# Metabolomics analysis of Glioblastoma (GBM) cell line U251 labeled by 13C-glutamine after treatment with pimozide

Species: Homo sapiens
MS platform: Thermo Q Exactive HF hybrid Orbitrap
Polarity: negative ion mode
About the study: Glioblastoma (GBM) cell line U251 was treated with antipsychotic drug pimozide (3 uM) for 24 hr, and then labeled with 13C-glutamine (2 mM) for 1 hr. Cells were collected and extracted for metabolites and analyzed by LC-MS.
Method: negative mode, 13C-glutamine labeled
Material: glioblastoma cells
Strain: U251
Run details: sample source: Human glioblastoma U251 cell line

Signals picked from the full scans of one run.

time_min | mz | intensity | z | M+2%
11.68 | 202.987 | 1.7e6 | - | -
11.86 | 129.056 | 1.5e7 | 1 | -
11.99 | 165.019 | 4.0e6 | 1 | -
12.23 | 167.018 | 3.8e6 | - | -
12.24 | 147.012 | 8.3e6 | - | -
12.42 | 226.985 | 2.7e6 | - | -
12.54 | 189.039 | 2.0e6 | 1 | -
12.56 | 299.022 | 2.3e6 | - | -
12.87 | 61.988 | 1.4e6 | - | -
13.27 | 186.113 | 1.3e7 | 1 | 1
13.33 | 160.842 | 3.8e6 | 1 | 92
13.34 | 159.066 | 1.7e6 | 1 | 1
13.64 | 202.108 | 2.6e6 | 1 | 1
13.78 | 202.108 | 2.6e6 | 1 | 1
13.82 | 173.082 | 1.4e6 | 1 | -
14.45 | 236.093 | 3.6e6 | 1 | -
14.98 | 353.049 | 1.9e6 | - | -
15.44 | 187.098 | 3.5e6 | 1 | 1
15.99 | 214.145 | 2.5e6 | 1 | 1
16.38 | 201.113 | 1.4e6 | 1 | 1
16.63 | 228.160 | 2.3e6 | 1 | -
17.16 | 242.176 | 1.5e7 | 1 | 1
17.50 | 264.991 | 3.6e6 | 1 | -
17.59 | 296.998 | 1.6e6 | 1 | -
17.76 | 221.082 | 6.8e6 | 1 | 1
17.86 | 251.092 | 2.3e6 | - | -
17.94 | 256.985 | 1.5e6 | 1 | -
17.95 | 193.087 | 1.8e6 | - | -
18.12 | 314.988 | 1.5e6 | 1 | -
18.14 | 253.144 | 3.8e6 | 1 | 2
18.79 | 239.129 | 1.5e6 | 1 | 2
18.89 | 194.082 | 1.7e7 | 1 | 1
19.15 | 208.098 | 5.5e6 | 1 | -
19.31 | 253.083 | 2.3e7 | 1 | 1
20.07 | 116.928 | 1.9e6 | - | -
20.41 | 250.144 | 1.8e6 | 1 | 2
21.81 | 100.934 | 9.7e6 | - | -
21.86 | 115.921 | 5.9e6 | - | -
21.86 | 144.923 | 5.5e6 | - | -
22.11 | 223.798 | 7.3e6 | 1 | 56
22.11 | 221.800 | 4.7e6 | - | -
22.11 | 61.988 | 4.3e6 | - | -
22.11 | 129.976 | 1.9e6 | - | -
22.11 | 149.994 | 1.8e6 | 1 | -
22.12 | 316.947 | 1.9e7 | 1 | 2
22.12 | 248.960 | 1.9e7 | 1 | 1
22.12 | 384.935 | 1.1e7 | 1 | 2
22.12 | 452.922 | 8.5e6 | 1 | 3
22.12 | 520.909 | 5.2e6 | 1 | 4
22.12 | 164.928 | 4.3e6 | - | -
22.12 | 588.897 | 3.1e6 | 1 | 5
22.12 | 166.926 | 3.0e6 | - | -
22.12 | 123.902 | 2.5e6 | - | -
22.12 | 155.874 | 2.3e6 | - | -
22.12 | 105.960 | 2.2e6 | - | -
22.12 | 232.763 | 2.0e6 | - | -
22.12 | 102.957 | 1.9e6 | - | -
22.12 | 157.872 | 1.8e6 | - | -
22.12 | 330.963 | 1.7e6 | 1 | -
22.12 | 125.900 | 1.7e6 | - | -
22.12 | 398.950 | 1.6e6 | 1 | -
22.12 | 331.841 | 1.6e6 | - | -
22.12 | 306.918 | 1.5e6 | - | -
22.12 | 466.937 | 1.5e6 | 1 | -
22.12 | 234.761 | 1.5e6 | - | -
22.12 | 148.924 | 1.4e6 | 1 | -
22.12 | 112.986 | 8.7e7 | 1 | 1
22.12 | 139.897 | 7.2e6 | - | -
22.12 | 141.895 | 5.2e6 | 1 | 21
22.12 | 127.001 | 1.7e6 | 1 | -
22.12 | 134.865 | 3.3e7 | - | -
22.12 | 132.868 | 3.0e7 | - | -
22.12 | 136.863 | 1.2e7 | - | -
22.12 | 396.891 | 5.7e6 | 1 | 37
22.12 | 98.907 | 4.6e6 | - | -
22.12 | 100.904 | 2.8e6 | - | -
22.12 | 464.878 | 2.0e6 | 1 | 40
22.12 | 299.919 | 1.6e6 | 1 | 4
22.12 | 410.906 | 1.5e6 | 1 | 43
22.12 | 138.860 | 1.4e6 | - | -
22.12 | 328.903 | 5.0e6 | 1 | 38
22.12 | 262.911 | 1.4e6 | - | -
22.13 | 192.929 | 8.1e6 | 1 | 39
22.13 | 260.916 | 3.6e6 | - | -
22.13 | 143.924 | 1.5e6 | - | -
22.13 | 180.973 | 1.2e7 | 1 | 1
22.13 | 154.974 | 6.4e6 | 1 | 1
22.13 | 231.931 | 5.9e6 | 1 | 5
22.13 | 206.972 | 4.1e6 | 1 | 2
22.13 | 146.923 | 3.7e6 | 1 | 39
22.13 | 340.859 | 2.7e6 | 1 | 75
22.13 | 189.931 | 1.7e6 | - | -
22.17 | 160.842 | 4.8e6 | - | -
22.17 | 162.839 | 4.4e6 | 1 | 32
22.18 | 197.808 | 5.0e6 | - | -
22.18 | 195.811 | 4.0e6 | 1 | -
22.18 | 205.840 | 6.8e6 | 1 | 92
22.18 | 199.805 | 2.4e6 | - | -
22.18 | 209.834 | 2.0e6 | 1 | 11
22.19 | 125.873 | 2.2e6 | - | -
22.19 | 215.868 | 4.0e6 | - | -
22.19 | 217.865 | 2.5e6 | 1 | 14
22.22 | 61.988 | 2.3e6 | - | -
22.23 | 116.928 | 2.9e6 | - | -
22.23 | 187.861 | 2.8e6 | - | -
22.23 | 189.858 | 1.7e6 | - | -
22.45 | 128.975 | 2.5e6 | - | -
22.45 | 152.979 | 1.5e6 | 1 | -
22.51 | 190.928 | 9.5e6 | - | -
22.51 | 146.939 | 4.7e6 | 1 | -
22.51 | 235.926 | 3.8e6 | - | -
22.51 | 204.944 | 1.4e6 | 1 | -
22.62 | 207.931 | 3.1e6 | - | -
